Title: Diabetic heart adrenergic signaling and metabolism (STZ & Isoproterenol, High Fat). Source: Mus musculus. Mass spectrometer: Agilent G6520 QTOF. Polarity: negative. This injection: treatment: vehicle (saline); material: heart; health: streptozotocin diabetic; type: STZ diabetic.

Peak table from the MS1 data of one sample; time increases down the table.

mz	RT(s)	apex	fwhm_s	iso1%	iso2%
407.143	338	1.1e3	38	-	-
343.109	338	1.1e3	13	-	-
80.022	338	9.3e2	30	-	-
292.161	339	2.0e3	38	-	-
367.347	340	4.8e3	41	-	-
315.244	340	3.8e3	26	-	-
145.994	340	1.0e3	20	-	-
696.240	341	2.2e3	26	-	-
270.072	341	1.2e3	16	-	-
177.036	342	1.3e3	35	-	-
172.952	342	1.1e3	5	-	-
342.994	342	8.3e2	28	-	-
1108.586	343	2.0e3	38	69	57
879.324	343	8.0e2	22	-	-
822.525	344	4.0e3	47	-	-
718.223	344	2.6e3	28	34	-
316.248	344	1.0e3	26	-	-
464.142	345	4.8e3	31	40	-
327.020	345	4.3e3	47	-	-
340.996	345	1.7e3	43	-	-
326.026	345	1.4e3	46	-	-
271.093	345	1.2e3	30	-	-
1131.578	345	1.0e3	7	-	-
343.113	345	9.9e2	7	-	-
969.615	345	8.0e2	35	-	-
502.097	346	1.0e3	25	-	-
359.106	346	8.5e2	26	-	-
313.229	347	2.5e3	27	32	-
429.361	347	1.9e3	37	-	-
882.499	347	1.1e3	31	-	-
349.102	347	9.2e2	16	-	-
239.069	348	3.2e3	66	-	-
173.111	348	1.4e3	23	-	-
615.078	348	1.1e3	32	-	-
254.067	348	1.1e3	28	-	-
697.242	348	8.1e2	24	-	-
857.342	350	1.9e3	22	42	19
647.226	350	1.7e3	36	-	-
391.276	350	9.5e2	23	-	-
180.053	351	1.8e3	54	-	-
759.492	351	1.0e3	27	-	-
642.528	352	9.5e2	12	-	-
289.047	353	3.2e3	30	-	-
466.141	353	2.3e3	36	27	-
287.153	353	1.2e3	18	-	-
600.215	353	8.7e2	8	-	-
1132.599	353	8.2e2	14	-	-
486.124	354	4.7e3	34	28	45
823.547	354	1.5e3	167	-	-
625.244	355	1.8e3	27	-	-
835.511	355	9.8e2	47	-	-
157.007	355	9.7e2	22	-	-
450.153	355	8.4e2	9	-	-
764.535	356	1.1e3	12	-	-
177.035	356	9.5e2	22	-	-
862.526	357	9.1e2	23	-	-
1121.993	357	8.8e2	233	-	-
442.118	357	8.1e2	30	-	-
161.039	358	2.1e3	68	-	-
908.550	358	8.2e2	13	-	-
257.230	358	8.1e2	11	-	-
627.241	359	8.6e2	19	-	-
737.516	360	2.5e3	96	49	-
847.602	360	1.4e3	90	-	-
687.528	360	9.9e2	42	-	-
769.515	360	8.0e2	24	-	-
761.558	361	4.7e3	58	-	-
217.022	361	1.5e3	44	-	-
719.447	362	3.7e3	46	-	-
751.441	362	3.2e3	46	52	-
222.089	362	1.4e3	27	-	-
805.531	363	2.7e3	50	54	-
763.550	363	1.9e3	72	-	-
488.234	363	1.6e3	49	-	-
616.456	363	1.5e3	62	-	-
642.521	364	8.5e2	10	-	-
359.112	364	8.3e2	20	-	-
720.450	365	1.8e3	47	-	-
391.277	365	8.4e2	10	-	-
837.526	366	3.8e3	49	37	-
764.542	366	1.1e3	50	-	-
908.547	366	9.8e2	11	-	-
198.065	367	2.2e3	61	-	-
762.559	367	2.2e3	55	-	-
147.079	367	1.8e3	61	-	-
834.509	367	1.7e3	55	-	-
208.064	367	8.9e2	23	-	-
906.563	368	2.6e3	35	-	-
540.175	368	8.1e2	44	-	-
160.092	369	1.8e3	43	-	-
907.553	369	1.8e3	26	-	-
760.479	369	1.3e3	52	-	-
901.498	369	8.8e2	38	-	-
810.488	369	8.8e2	46	-	-
892.557	370	2.7e3	44	-	-
222.094	370	1.1e3	17	-	-
479.158	370	9.7e2	37	-	-
804.531	371	4.5e3	49	-	-
249.138	371	2.6e3	41	-	-
101.020	372	2.3e3	44	-	-
